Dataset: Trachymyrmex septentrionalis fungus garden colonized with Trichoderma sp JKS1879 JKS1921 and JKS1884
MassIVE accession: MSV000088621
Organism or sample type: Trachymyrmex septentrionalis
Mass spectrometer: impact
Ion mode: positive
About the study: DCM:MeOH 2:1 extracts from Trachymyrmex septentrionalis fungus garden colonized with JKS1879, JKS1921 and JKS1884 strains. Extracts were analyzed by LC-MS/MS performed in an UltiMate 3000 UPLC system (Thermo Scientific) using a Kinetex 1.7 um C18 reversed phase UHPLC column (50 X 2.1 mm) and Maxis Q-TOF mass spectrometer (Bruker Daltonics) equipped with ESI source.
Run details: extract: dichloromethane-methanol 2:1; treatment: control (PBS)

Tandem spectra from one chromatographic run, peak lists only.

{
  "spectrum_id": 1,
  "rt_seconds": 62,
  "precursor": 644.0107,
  "peak_list": [[188.0160, 58], [305.0367, 50], [391.9690, 54], [411.8147, 64], [457.9926, 52], [493.8633, 60], [512.7819, 55], [526.8010, 61], [602.0245, 148], [644.0060, 999]]
}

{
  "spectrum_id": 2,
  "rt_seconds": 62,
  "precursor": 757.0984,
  "peak_list": [[136.0765, 215], [140.0722, 91], [278.1005, 56], [602.0176, 74], [622.0258, 79], [644.0112, 999], [645.0154, 228], [656.8800, 69], [677.9340, 54], [731.9543, 59]]
}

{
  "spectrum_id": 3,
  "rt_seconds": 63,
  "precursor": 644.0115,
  "peak_list": [[178.0659, 54], [428.9851, 64], [455.9868, 76], [539.9874, 53], [562.0175, 56], [582.0119, 116], [602.0294, 327], [603.0294, 71], [638.0055, 51], [644.0134, 999]]
}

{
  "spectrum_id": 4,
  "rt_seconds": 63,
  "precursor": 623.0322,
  "peak_list": [[393.9689, 200], [413.9763, 149], [415.9709, 148], [455.9888, 181], [475.9940, 201], [477.9879, 359], [540.0057, 963], [541.0072, 107], [558.0161, 303], [623.0308, 999]]
}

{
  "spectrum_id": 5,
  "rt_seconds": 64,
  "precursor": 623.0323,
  "peak_list": [[331.9534, 130], [393.9700, 226], [413.9771, 153], [415.9706, 129], [455.9864, 194], [475.9930, 222], [477.9873, 374], [540.0050, 999], [558.0165, 347], [623.0320, 963]]
}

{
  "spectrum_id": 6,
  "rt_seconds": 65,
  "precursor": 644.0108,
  "peak_list": [[300.9203, 56], [352.9438, 55], [518.0062, 101], [540.0120, 72], [559.9579, 56], [562.0208, 85], [582.0164, 149], [602.0213, 381], [603.0433, 70], [644.0117, 999]]
}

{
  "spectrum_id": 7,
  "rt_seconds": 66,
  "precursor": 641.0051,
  "peak_list": [[393.9649, 79], [518.9939, 54], [540.0233, 95], [554.1053, 73], [579.3838, 52], [582.0164, 139], [602.0264, 999], [603.0447, 100], [637.9663, 52], [641.0078, 87]]
}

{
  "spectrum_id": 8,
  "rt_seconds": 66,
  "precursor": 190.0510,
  "peak_list": [[96.0888, 49], [98.9642, 55], [116.0549, 199], [116.9726, 89], [134.0686, 56], [139.9862, 74], [144.0450, 245], [162.0580, 999], [163.0611, 69], [190.0514, 79]]
}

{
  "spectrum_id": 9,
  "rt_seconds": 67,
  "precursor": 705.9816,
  "peak_list": [[538.0121, 72], [582.0192, 64], [602.0218, 495], [603.0232, 67], [622.0236, 83], [643.9281, 80], [644.0078, 999], [645.0268, 164], [685.9844, 65], [705.9885, 332]]
}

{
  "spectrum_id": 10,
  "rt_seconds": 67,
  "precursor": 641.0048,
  "peak_list": [[100.9767, 69], [204.0708, 53], [393.9629, 53], [413.9679, 57], [472.0829, 62], [539.9898, 59], [582.0167, 95], [602.0300, 999], [603.0235, 147], [622.0258, 65]]
}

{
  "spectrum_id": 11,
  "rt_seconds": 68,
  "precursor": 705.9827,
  "peak_list": [[351.9659, 83], [478.0106, 52], [505.9679, 55], [582.0052, 68], [602.0261, 470], [603.0201, 76], [622.0400, 59], [644.0117, 999], [645.0099, 142], [705.9812, 412]]
}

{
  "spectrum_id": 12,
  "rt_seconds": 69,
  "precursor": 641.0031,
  "peak_list": [[305.9572, 58], [351.9528, 46], [518.0151, 62], [521.0474, 41], [540.0092, 90], [582.0126, 56], [602.0191, 999], [603.0331, 90], [604.0250, 47], [641.0040, 221]]
}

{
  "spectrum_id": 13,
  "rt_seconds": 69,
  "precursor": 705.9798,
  "peak_list": [[250.9574, 58], [517.9995, 50], [582.0132, 162], [602.0146, 375], [622.0342, 82], [644.0158, 999], [645.0199, 191], [685.9765, 115], [687.9774, 59], [705.9781, 389]]
}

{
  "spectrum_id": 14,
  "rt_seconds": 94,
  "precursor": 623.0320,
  "peak_list": [[393.9696, 224], [413.9767, 150], [415.9713, 133], [455.9868, 184], [475.9924, 214], [477.9887, 382], [540.0063, 999], [541.0097, 122], [558.0159, 304], [623.0322, 912]]
}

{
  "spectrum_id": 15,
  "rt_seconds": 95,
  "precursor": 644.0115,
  "peak_list": [[455.9831, 70], [517.9982, 231], [521.9856, 64], [541.9926, 83], [582.0360, 99], [602.0179, 999], [637.9904, 58], [639.9553, 105], [641.0014, 81], [644.0135, 792]]
}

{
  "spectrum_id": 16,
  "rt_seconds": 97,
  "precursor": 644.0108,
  "peak_list": [[518.0090, 152], [538.0115, 103], [540.0120, 93], [582.0269, 299], [602.0215, 710], [603.0246, 152], [604.0200, 100], [617.9571, 100], [637.9935, 86], [644.0119, 999]]
}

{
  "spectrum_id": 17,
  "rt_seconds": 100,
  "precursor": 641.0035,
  "peak_list": [[186.0949, 58], [291.0153, 48], [373.9674, 69], [540.0129, 116], [582.0179, 140], [601.8791, 57], [601.9173, 68], [602.0244, 999], [603.0259, 126], [637.9816, 68]]
}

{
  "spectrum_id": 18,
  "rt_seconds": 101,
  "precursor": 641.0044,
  "peak_list": [[497.9951, 38], [518.0220, 60], [540.0086, 62], [582.0211, 117], [583.0037, 36], [602.0206, 999], [603.0262, 163], [617.9747, 50], [622.0508, 45], [641.0048, 116]]
}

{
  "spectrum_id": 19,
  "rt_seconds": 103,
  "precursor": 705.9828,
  "peak_list": [[582.0269, 82], [602.0206, 536], [603.0333, 83], [617.9682, 82], [622.0331, 156], [644.0145, 999], [644.9698, 69], [645.0155, 70], [685.9878, 142], [705.9849, 734]]
}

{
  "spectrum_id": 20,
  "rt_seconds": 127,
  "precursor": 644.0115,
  "peak_list": [[269.0969, 74], [521.9971, 118], [562.0020, 118], [581.9941, 86], [582.0257, 164], [601.9687, 124], [602.0199, 999], [603.0247, 189], [637.9738, 74], [644.0123, 879]]
}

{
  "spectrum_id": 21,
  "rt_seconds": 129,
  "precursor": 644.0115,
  "peak_list": [[254.9263, 64], [435.9872, 79], [477.9958, 73], [519.9922, 62], [538.0135, 71], [582.0105, 66], [602.0230, 549], [603.0204, 208], [639.9739, 72], [644.0137, 999]]
}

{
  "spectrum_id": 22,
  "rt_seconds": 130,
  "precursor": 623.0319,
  "peak_list": [[331.9544, 121], [393.9702, 241], [413.9761, 132], [415.9725, 145], [455.9858, 202], [475.9938, 226], [477.9896, 370], [540.0060, 992], [558.0161, 336], [623.0329, 999]]
}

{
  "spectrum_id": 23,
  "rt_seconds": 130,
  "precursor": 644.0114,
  "peak_list": [[123.9978, 70], [206.9718, 95], [540.0056, 103], [542.0283, 85], [562.0154, 70], [582.0123, 86], [602.0211, 654], [603.0257, 126], [639.9804, 75], [644.0098, 999]]
}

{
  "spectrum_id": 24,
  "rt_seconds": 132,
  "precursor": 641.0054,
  "peak_list": [[259.1347, 58], [393.9701, 48], [395.9741, 57], [539.9982, 75], [542.0160, 50], [582.0167, 204], [602.0220, 999], [603.0267, 157], [622.0383, 63], [640.9984, 207]]
}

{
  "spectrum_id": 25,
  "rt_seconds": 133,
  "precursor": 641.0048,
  "peak_list": [[183.0776, 44], [331.2137, 42], [430.0348, 38], [534.0681, 45], [540.0110, 109], [542.0088, 43], [602.0214, 999], [603.0275, 271], [604.0324, 73], [641.0086, 156]]
}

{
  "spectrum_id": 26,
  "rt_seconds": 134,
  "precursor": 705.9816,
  "peak_list": [[442.0488, 49], [602.0206, 315], [603.0179, 86], [622.0311, 122], [637.9678, 56], [644.0115, 999], [644.9877, 63], [645.0303, 95], [646.0242, 49], [685.9777, 100]]
}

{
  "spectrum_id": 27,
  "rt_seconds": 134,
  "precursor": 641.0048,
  "peak_list": [[455.9828, 40], [477.9939, 56], [517.9951, 63], [539.9987, 48], [540.0312, 50], [562.0120, 41], [602.0231, 999], [603.0287, 150], [631.4189, 41], [641.0000, 111]]
}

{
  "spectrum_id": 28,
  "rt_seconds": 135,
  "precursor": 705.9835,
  "peak_list": [[184.9735, 90], [435.9916, 89], [582.0132, 140], [602.0227, 526], [622.0306, 85], [644.0063, 999], [645.0110, 152], [659.9734, 94], [685.9996, 90], [705.9833, 490]]
}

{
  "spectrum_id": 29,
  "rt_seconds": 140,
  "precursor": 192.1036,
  "peak_list": [[98.9604, 72], [106.0719, 83], [107.0781, 158], [134.0629, 237], [135.0476, 149], [149.0883, 85], [150.0929, 332], [179.0389, 58], [181.0760, 144], [192.1040, 999]]
}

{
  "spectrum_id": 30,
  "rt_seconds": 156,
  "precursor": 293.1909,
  "peak_list": [[99.0538, 31], [102.0969, 351], [121.1053, 43], [123.1218, 220], [128.1133, 27], [145.0520, 169], [193.1385, 69], [202.1096, 999], [203.1135, 86], [228.1254, 38]]
}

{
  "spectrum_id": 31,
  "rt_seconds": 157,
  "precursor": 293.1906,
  "peak_list": [[101.0311, 38], [102.0967, 326], [103.0973, 27], [123.1199, 284], [145.0537, 361], [162.0785, 37], [193.1450, 32], [202.1091, 999], [203.1098, 111], [228.1217, 43]]
}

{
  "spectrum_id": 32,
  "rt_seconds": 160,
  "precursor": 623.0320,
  "peak_list": [[393.9706, 213], [413.9761, 167], [415.9731, 126], [455.9867, 192], [475.9933, 241], [477.9893, 401], [540.0060, 999], [541.0087, 117], [558.0164, 330], [623.0331, 990]]
}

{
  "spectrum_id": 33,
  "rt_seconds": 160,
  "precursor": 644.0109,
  "peak_list": [[331.9580, 84], [518.0058, 197], [538.0114, 82], [582.0130, 216], [602.0249, 999], [603.0146, 184], [604.0380, 78], [637.9737, 117], [639.9737, 151], [644.0145, 826]]
}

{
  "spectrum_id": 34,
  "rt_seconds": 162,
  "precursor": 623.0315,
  "peak_list": [[331.9534, 131], [393.9697, 224], [413.9761, 141], [415.9722, 153], [455.9865, 204], [475.9946, 227], [477.9891, 393], [540.0058, 999], [558.0170, 325], [623.0320, 954]]
}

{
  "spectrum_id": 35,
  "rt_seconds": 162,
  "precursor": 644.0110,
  "peak_list": [[186.9651, 66], [353.9729, 79], [455.9897, 137], [540.0135, 81], [581.9925, 83], [602.0203, 719], [603.0263, 146], [637.9832, 107], [639.9631, 62], [644.0113, 999]]
}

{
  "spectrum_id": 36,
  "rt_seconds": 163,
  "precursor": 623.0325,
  "peak_list": [[393.9703, 208], [413.9756, 141], [415.9716, 135], [455.9858, 186], [475.9925, 235], [477.9886, 373], [540.0055, 999], [541.0081, 123], [558.0152, 327], [623.0325, 893]]
}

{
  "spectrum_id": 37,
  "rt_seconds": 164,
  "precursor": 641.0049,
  "peak_list": [[282.0584, 42], [455.9796, 43], [518.0099, 47], [521.9930, 49], [540.0017, 63], [582.0165, 100], [602.0225, 999], [603.0291, 95], [604.0370, 42], [641.0016, 118]]
}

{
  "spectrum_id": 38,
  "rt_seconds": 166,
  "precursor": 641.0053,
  "peak_list": [[491.0459, 40], [538.0092, 43], [539.9965, 48], [582.0038, 56], [582.0343, 47], [583.0225, 49], [602.0222, 999], [603.0276, 76], [622.0216, 65], [640.9973, 78]]
}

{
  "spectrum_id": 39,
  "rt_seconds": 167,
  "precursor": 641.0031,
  "peak_list": [[267.1562, 45], [318.1095, 37], [497.9898, 53], [517.9965, 52], [539.9911, 85], [582.0121, 78], [602.0234, 999], [603.0202, 152], [637.9799, 59], [641.0027, 170]]
}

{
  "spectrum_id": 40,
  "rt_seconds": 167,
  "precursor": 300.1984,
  "peak_list": [[115.0440, 147], [143.0978, 88], [143.1201, 91], [145.0524, 190], [159.0662, 89], [162.0774, 110], [202.1088, 999], [216.1225, 630], [227.1398, 154], [245.1507, 275]]
}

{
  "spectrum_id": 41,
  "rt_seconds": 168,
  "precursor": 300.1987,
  "peak_list": [[115.0430, 113], [123.1200, 267], [143.0985, 219], [145.0519, 303], [159.0676, 252], [202.1096, 999], [216.1237, 674], [217.1258, 143], [227.1405, 160], [245.1483, 291]]
}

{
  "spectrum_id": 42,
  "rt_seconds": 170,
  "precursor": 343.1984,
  "peak_list": [[102.1010, 69], [116.0745, 263], [123.1215, 210], [145.0527, 233], [162.0732, 78], [199.1793, 513], [200.1846, 75], [202.1085, 999], [203.1144, 92], [228.1160, 105]]
}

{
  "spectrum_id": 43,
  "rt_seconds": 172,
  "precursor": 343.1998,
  "peak_list": [[116.0767, 340], [145.0530, 183], [169.0935, 72], [199.1806, 267], [201.0539, 73], [202.1091, 999], [228.1309, 91], [229.1582, 95], [245.1169, 61], [279.1521, 72]]
}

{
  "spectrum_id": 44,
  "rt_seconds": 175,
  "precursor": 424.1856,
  "peak_list": [[156.1069, 67], [178.0534, 311], [205.1049, 120], [206.0499, 73], [220.0973, 286], [252.0640, 79], [262.1259, 105], [277.1090, 73], [331.2127, 136], [424.1819, 999]]
}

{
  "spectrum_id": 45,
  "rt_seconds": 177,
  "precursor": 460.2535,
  "peak_list": [[102.0936, 58], [123.1198, 90], [159.0693, 77], [189.0760, 292], [206.1017, 85], [216.1268, 192], [246.1344, 999], [247.1384, 74], [360.1692, 83], [460.2562, 100]]
}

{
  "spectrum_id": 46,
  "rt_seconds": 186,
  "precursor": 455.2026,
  "peak_list": [[130.0662, 120], [132.0879, 296], [178.0517, 77], [178.0889, 999], [179.0925, 194], [200.1391, 108], [278.1083, 94], [291.1663, 66], [296.1137, 726], [297.1177, 139]]
}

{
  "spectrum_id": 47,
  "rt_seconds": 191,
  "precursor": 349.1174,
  "peak_list": [[123.1215, 37], [145.0535, 80], [185.1156, 200], [202.1094, 162], [212.0701, 120], [216.1251, 106], [240.0662, 895], [241.0725, 367], [321.1280, 35], [349.1167, 999]]
}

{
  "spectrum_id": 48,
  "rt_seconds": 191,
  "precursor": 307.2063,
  "peak_list": [[99.0463, 107], [116.1100, 304], [121.0311, 110], [123.1203, 536], [142.1255, 123], [145.0524, 102], [159.0694, 165], [200.1482, 130], [202.1085, 999], [216.1227, 643]]
}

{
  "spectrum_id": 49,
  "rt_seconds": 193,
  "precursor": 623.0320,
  "peak_list": [[331.9535, 112], [393.9687, 200], [413.9764, 132], [415.9718, 131], [455.9869, 190], [475.9935, 218], [477.9890, 355], [540.0056, 999], [558.0161, 329], [623.0318, 937]]
}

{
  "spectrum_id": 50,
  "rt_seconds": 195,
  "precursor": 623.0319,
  "peak_list": [[393.9693, 194], [413.9752, 137], [415.9721, 132], [455.9862, 167], [475.9919, 226], [477.9884, 388], [540.0050, 999], [541.0091, 105], [558.0158, 364], [623.0314, 994]]
}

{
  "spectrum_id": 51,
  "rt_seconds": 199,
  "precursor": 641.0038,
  "peak_list": [[213.1285, 95], [310.9995, 120], [456.0038, 89], [477.9852, 111], [518.0122, 84], [539.9972, 124], [602.0182, 999], [603.0207, 163], [637.9470, 125], [641.0014, 281]]
}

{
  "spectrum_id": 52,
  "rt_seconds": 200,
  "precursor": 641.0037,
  "peak_list": [[254.0422, 48], [277.1136, 44], [541.9927, 41], [601.9091, 59], [602.0258, 999], [603.0266, 58], [604.0301, 86], [622.0308, 63], [631.5144, 46], [640.9993, 135]]
}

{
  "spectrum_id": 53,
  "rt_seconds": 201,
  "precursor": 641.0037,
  "peak_list": [[122.0510, 89], [233.0316, 83], [252.1311, 82], [255.0353, 77], [448.5459, 74], [582.0150, 163], [602.0206, 999], [603.0290, 375], [622.0200, 90], [639.1747, 75]]
}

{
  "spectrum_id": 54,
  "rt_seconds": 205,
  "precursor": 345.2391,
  "peak_list": [[114.1322, 999], [115.1343, 95], [120.0858, 76], [175.1215, 150], [185.1042, 83], [233.1675, 244], [234.1721, 36], [261.1639, 74], [271.1793, 65], [288.2036, 81]]
}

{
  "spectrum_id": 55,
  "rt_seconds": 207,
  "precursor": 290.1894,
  "peak_list": [[101.0278, 124], [102.0978, 230], [123.1192, 156], [145.0551, 446], [202.1078, 999], [203.1125, 87], [215.0925, 99], [230.1067, 170], [245.1478, 96], [248.0886, 107]]
}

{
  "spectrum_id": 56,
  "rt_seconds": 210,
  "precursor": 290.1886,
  "peak_list": [[99.0511, 98], [102.0971, 360], [111.0131, 91], [123.1216, 286], [145.0518, 146], [147.0502, 102], [202.1093, 999], [203.1096, 161], [216.0580, 85], [228.1272, 137]]
}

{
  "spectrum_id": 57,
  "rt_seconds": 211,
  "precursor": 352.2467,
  "peak_list": [[100.1178, 171], [114.1321, 478], [120.0866, 114], [132.0855, 195], [175.1237, 98], [185.1069, 88], [192.1044, 999], [193.1062, 88], [233.1625, 146], [261.1567, 95]]
}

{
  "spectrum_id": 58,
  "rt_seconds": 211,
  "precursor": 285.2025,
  "peak_list": [[102.0991, 152], [107.0908, 74], [123.1208, 125], [129.0995, 77], [137.0243, 82], [145.0507, 155], [203.1140, 116], [245.0911, 119], [248.8920, 75], [285.2030, 999]]
}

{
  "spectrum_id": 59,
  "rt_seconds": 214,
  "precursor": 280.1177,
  "peak_list": [[123.0460, 26], [151.0417, 37], [166.0527, 60], [178.0524, 999], [179.0549, 67], [192.0668, 428], [193.0715, 62], [234.1122, 312], [235.1177, 43]]
}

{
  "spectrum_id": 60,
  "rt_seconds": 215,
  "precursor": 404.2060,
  "peak_list": [[197.1323, 51], [213.1238, 179], [220.0985, 999], [221.1049, 233], [248.0927, 390], [249.0979, 105], [359.0830, 57], [377.2639, 55], [385.1481, 270], [393.1593, 55]]
}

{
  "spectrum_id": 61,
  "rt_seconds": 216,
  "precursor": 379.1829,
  "peak_list": [[147.0451, 96], [178.0504, 369], [204.0654, 146], [220.0990, 999], [222.0781, 438], [223.0815, 70], [232.0628, 453], [234.1138, 286], [250.0698, 123], [254.0442, 88]]
}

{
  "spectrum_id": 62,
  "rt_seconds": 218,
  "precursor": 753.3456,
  "peak_list": [[107.0910, 89], [213.1248, 160], [217.1376, 106], [222.0800, 143], [232.0616, 420], [233.0650, 103], [244.1293, 999], [245.1250, 98], [250.0699, 180], [345.1515, 243]]
}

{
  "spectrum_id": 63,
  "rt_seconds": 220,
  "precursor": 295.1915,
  "peak_list": [[123.1225, 82], [145.0530, 124], [191.1554, 73], [202.1100, 580], [210.1288, 79], [216.1247, 153], [217.1248, 65], [227.1393, 99], [293.2023, 262], [295.1893, 999]]
}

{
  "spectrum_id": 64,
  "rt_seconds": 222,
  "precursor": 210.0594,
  "peak_list": [[95.0564, 63], [113.0667, 59], [120.0482, 999], [137.0086, 63], [146.0646, 134], [178.0346, 404], [179.0377, 60], [181.0557, 63], [202.1277, 73], [210.0596, 716]]
}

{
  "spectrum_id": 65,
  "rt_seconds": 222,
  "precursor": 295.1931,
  "peak_list": [[102.0955, 205], [123.1261, 177], [145.0520, 359], [159.0690, 103], [169.1003, 80], [202.1087, 999], [203.1127, 151], [216.1237, 229], [217.1255, 82], [228.1240, 104]]
}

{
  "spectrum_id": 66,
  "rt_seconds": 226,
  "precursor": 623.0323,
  "peak_list": [[393.9703, 226], [413.9762, 137], [415.9728, 142], [455.9873, 188], [475.9937, 230], [477.9893, 371], [540.0063, 999], [541.0087, 122], [558.0166, 339], [623.0315, 958]]
}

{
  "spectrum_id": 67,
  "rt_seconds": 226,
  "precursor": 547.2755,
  "peak_list": [[116.0766, 40], [178.0521, 432], [179.0561, 45], [206.0476, 999], [207.0506, 98], [229.1580, 53], [255.1251, 31], [291.1307, 108], [292.1381, 50], [319.1285, 115]]
}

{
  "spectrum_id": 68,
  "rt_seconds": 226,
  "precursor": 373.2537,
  "peak_list": [[147.1210, 75], [155.0014, 48], [193.0161, 41], [202.1157, 71], [203.1151, 52], [243.9328, 58], [247.9338, 44], [297.9918, 57], [308.9529, 45], [373.2565, 999]]
}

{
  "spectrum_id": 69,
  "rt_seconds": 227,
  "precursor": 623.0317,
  "peak_list": [[393.9694, 230], [413.9752, 159], [415.9714, 148], [455.9847, 188], [475.9917, 216], [477.9883, 421], [540.0056, 999], [541.0085, 118], [558.0162, 332], [623.0315, 890]]
}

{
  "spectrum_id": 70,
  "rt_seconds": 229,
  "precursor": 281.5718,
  "peak_list": [[231.0641, 234], [237.0665, 440], [238.0743, 276], [245.0662, 284], [251.0663, 590], [252.0778, 999], [253.0747, 243], [255.0756, 325], [268.0692, 219], [273.0679, 408]]
}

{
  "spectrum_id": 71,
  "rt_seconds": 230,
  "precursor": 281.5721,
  "peak_list": [[120.0488, 244], [237.0650, 214], [238.0712, 289], [245.0647, 291], [251.0712, 598], [252.0757, 999], [253.0706, 221], [255.0784, 248], [259.0652, 253], [268.0723, 224]]
}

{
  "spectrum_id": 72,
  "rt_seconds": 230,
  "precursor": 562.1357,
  "peak_list": [[231.0748, 338], [332.0658, 312], [398.0764, 131], [425.0873, 140], [516.1304, 355], [517.1206, 160], [534.1411, 999], [535.1404, 366], [544.1257, 250], [562.1378, 277]]
}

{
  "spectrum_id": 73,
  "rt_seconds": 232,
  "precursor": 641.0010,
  "peak_list": [[213.1310, 64], [299.1562, 69], [393.9837, 71], [539.9936, 72], [602.0210, 999], [603.0273, 187], [612.1947, 65], [622.0386, 78], [637.9937, 62], [641.0057, 165]]
}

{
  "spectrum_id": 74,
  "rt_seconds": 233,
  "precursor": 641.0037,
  "peak_list": [[258.2096, 67], [319.0143, 65], [325.0144, 69], [340.1732, 70], [595.0774, 70], [602.0309, 999], [603.0302, 205], [605.0416, 65], [622.0238, 142], [641.0106, 130]]
}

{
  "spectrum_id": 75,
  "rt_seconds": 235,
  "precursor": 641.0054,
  "peak_list": [[202.1089, 74], [271.2032, 77], [339.0670, 61], [416.4804, 63], [470.3461, 65], [477.9915, 76], [582.0228, 74], [602.0225, 999], [603.0350, 139], [638.1717, 64]]
}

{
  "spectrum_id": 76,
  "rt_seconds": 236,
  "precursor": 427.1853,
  "peak_list": [[123.1197, 58], [178.0526, 420], [179.0524, 46], [192.0694, 161], [202.1065, 83], [228.1215, 38], [234.1127, 999], [235.1173, 110], [266.0804, 338], [267.0802, 112]]
}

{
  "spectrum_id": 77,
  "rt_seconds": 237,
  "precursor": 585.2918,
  "peak_list": [[116.0735, 81], [178.0478, 127], [213.1238, 949], [214.1280, 160], [232.0976, 999], [233.1008, 179], [234.1116, 261], [235.1196, 82], [345.1818, 236], [558.0175, 106]]
}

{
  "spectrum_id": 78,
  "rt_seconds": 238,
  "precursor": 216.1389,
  "peak_list": [[130.0703, 60], [139.0763, 27], [146.0634, 34], [159.0710, 588], [160.0742, 120], [161.0762, 35], [172.0798, 114], [186.0782, 79], [214.0712, 34], [216.1389, 999]]
}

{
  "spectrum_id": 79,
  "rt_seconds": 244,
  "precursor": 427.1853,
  "peak_list": [[109.0728, 25], [138.0959, 22], [145.0479, 34], [202.1082, 122], [215.0933, 24], [216.0092, 24], [221.0745, 22], [266.0819, 29], [268.0974, 999], [269.1008, 130]]
}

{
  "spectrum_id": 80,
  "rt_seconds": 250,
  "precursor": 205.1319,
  "peak_list": [[105.0723, 63], [124.0872, 51], [149.0292, 58], [152.0507, 103], [167.0704, 56], [170.0608, 144], [179.0611, 999], [180.0675, 78], [197.0732, 93], [205.1306, 66]]
}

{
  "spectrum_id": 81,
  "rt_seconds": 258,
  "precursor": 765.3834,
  "peak_list": [[166.0518, 181], [249.0870, 252], [263.1393, 238], [264.1413, 80], [277.0819, 999], [278.0845, 272], [390.1636, 428], [391.1622, 157], [503.2462, 82], [504.2559, 53]]
}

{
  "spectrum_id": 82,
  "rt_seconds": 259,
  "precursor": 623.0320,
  "peak_list": [[393.9698, 205], [413.9763, 147], [415.9726, 147], [455.9878, 193], [475.9936, 243], [477.9891, 395], [540.0061, 999], [541.0067, 118], [558.0172, 335], [623.0317, 924]]
}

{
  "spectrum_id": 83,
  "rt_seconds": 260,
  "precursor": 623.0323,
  "peak_list": [[331.9540, 104], [393.9700, 208], [413.9758, 132], [415.9733, 125], [455.9863, 179], [475.9929, 198], [477.9885, 319], [540.0067, 925], [558.0174, 306], [623.0320, 999]]
}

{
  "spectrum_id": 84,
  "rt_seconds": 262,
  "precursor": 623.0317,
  "peak_list": [[393.9693, 197], [413.9763, 114], [415.9714, 119], [455.9872, 162], [475.9932, 179], [477.9888, 332], [540.0061, 949], [541.0074, 112], [558.0166, 301], [623.0322, 999]]
}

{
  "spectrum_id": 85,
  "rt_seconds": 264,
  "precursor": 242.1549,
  "peak_list": [[158.0629, 46], [159.0701, 796], [160.0770, 84], [172.0775, 940], [173.0842, 240], [184.0783, 46], [185.0796, 70], [186.0931, 44], [198.0938, 82], [242.1551, 999]]
}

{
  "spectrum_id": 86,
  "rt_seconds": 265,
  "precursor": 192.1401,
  "peak_list": [[107.0546, 38], [109.0701, 175], [110.0704, 29], [119.0532, 999], [120.0572, 139], [134.0668, 21], [192.1404, 192]]
}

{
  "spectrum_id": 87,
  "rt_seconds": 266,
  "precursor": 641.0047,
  "peak_list": [[125.9981, 99], [154.0558, 88], [172.0383, 88], [376.0417, 86], [455.9812, 167], [539.9753, 106], [581.9998, 107], [601.9586, 102], [602.0206, 999], [603.0342, 124]]
}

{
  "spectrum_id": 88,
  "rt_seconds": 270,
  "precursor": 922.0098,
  "peak_list": [[258.1861, 514], [302.2169, 424], [325.1983, 999], [328.0743, 466], [343.0435, 454], [363.0192, 442], [409.2784, 436], [622.0274, 521], [644.0266, 466], [729.5769, 563]]
}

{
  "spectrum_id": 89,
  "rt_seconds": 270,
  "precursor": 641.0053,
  "peak_list": [[267.0521, 79], [296.0891, 84], [325.2070, 119], [375.2834, 86], [379.0059, 107], [388.2472, 80], [538.0310, 99], [602.0252, 999], [603.0210, 120], [622.0276, 117]]
}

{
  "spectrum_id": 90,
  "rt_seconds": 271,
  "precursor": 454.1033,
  "peak_list": [[342.0879, 161], [343.0881, 43], [394.0732, 25], [398.1118, 26], [411.0865, 333], [412.0867, 92], [426.1069, 999], [427.1131, 284], [428.1111, 41], [454.1035, 895]]
}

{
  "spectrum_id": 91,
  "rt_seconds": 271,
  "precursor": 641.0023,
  "peak_list": [[172.9603, 151], [198.1422, 120], [259.0798, 136], [325.1958, 136], [454.1025, 122], [540.0048, 126], [570.7167, 125], [602.0266, 999], [603.0334, 216], [608.2983, 112]]
}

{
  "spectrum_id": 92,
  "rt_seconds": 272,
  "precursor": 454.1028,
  "peak_list": [[342.0865, 227], [343.0923, 64], [411.0841, 473], [412.0903, 99], [424.0940, 44], [426.1075, 999], [427.1090, 307], [428.1176, 37], [441.0924, 86], [454.1021, 755]]
}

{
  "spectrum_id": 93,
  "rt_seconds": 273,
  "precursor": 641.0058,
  "peak_list": [[140.0717, 119], [234.1055, 109], [263.1099, 347], [263.1378, 345], [264.1492, 163], [332.1366, 111], [527.3243, 118], [582.0173, 110], [602.0182, 999], [602.9994, 99]]
}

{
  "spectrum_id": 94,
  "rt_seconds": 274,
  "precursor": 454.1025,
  "peak_list": [[177.0919, 135], [224.1228, 83], [275.2078, 84], [301.1783, 99], [331.2188, 96], [355.0913, 82], [411.0878, 340], [426.1070, 858], [427.1129, 277], [454.1052, 999]]
}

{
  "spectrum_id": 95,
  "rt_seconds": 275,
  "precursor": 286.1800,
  "peak_list": [[102.0977, 82], [109.1067, 418], [110.1120, 87], [159.0701, 165], [160.0783, 712], [184.0815, 171], [202.1081, 211], [268.1685, 999], [269.1756, 158], [286.1780, 983]]
}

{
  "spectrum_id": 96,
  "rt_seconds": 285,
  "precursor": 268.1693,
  "peak_list": [[135.1196, 64], [158.0607, 73], [159.0706, 999], [160.0784, 160], [172.0790, 70], [173.0866, 70], [184.0764, 136], [198.0911, 283], [199.0995, 156], [268.1700, 386]]
}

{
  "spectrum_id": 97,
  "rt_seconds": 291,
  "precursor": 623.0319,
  "peak_list": [[331.9531, 128], [393.9706, 238], [413.9757, 152], [415.9708, 135], [455.9862, 171], [475.9927, 207], [477.9885, 380], [540.0052, 999], [558.0163, 341], [623.0316, 953]]
}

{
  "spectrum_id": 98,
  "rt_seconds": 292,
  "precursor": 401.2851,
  "peak_list": [[115.9658, 47], [151.9818, 35], [197.1332, 34], [220.0170, 30], [220.1705, 34], [233.0690, 36], [298.9913, 28], [331.2181, 33], [383.2756, 35], [401.2862, 999]]
}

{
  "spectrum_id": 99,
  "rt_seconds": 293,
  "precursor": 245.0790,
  "peak_list": [[105.0417, 52], [121.1061, 46], [159.0706, 999], [160.0714, 207], [171.1226, 59], [172.0781, 502], [173.0821, 177], [176.0115, 55], [186.0913, 70], [235.1225, 54]]
}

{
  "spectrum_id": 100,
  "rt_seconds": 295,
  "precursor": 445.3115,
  "peak_list": [[103.0577, 52], [133.0680, 258], [213.0663, 81], [246.2173, 55], [261.1007, 59], [281.1971, 59], [311.1972, 66], [359.2494, 132], [360.2541, 90], [445.3110, 999]]
}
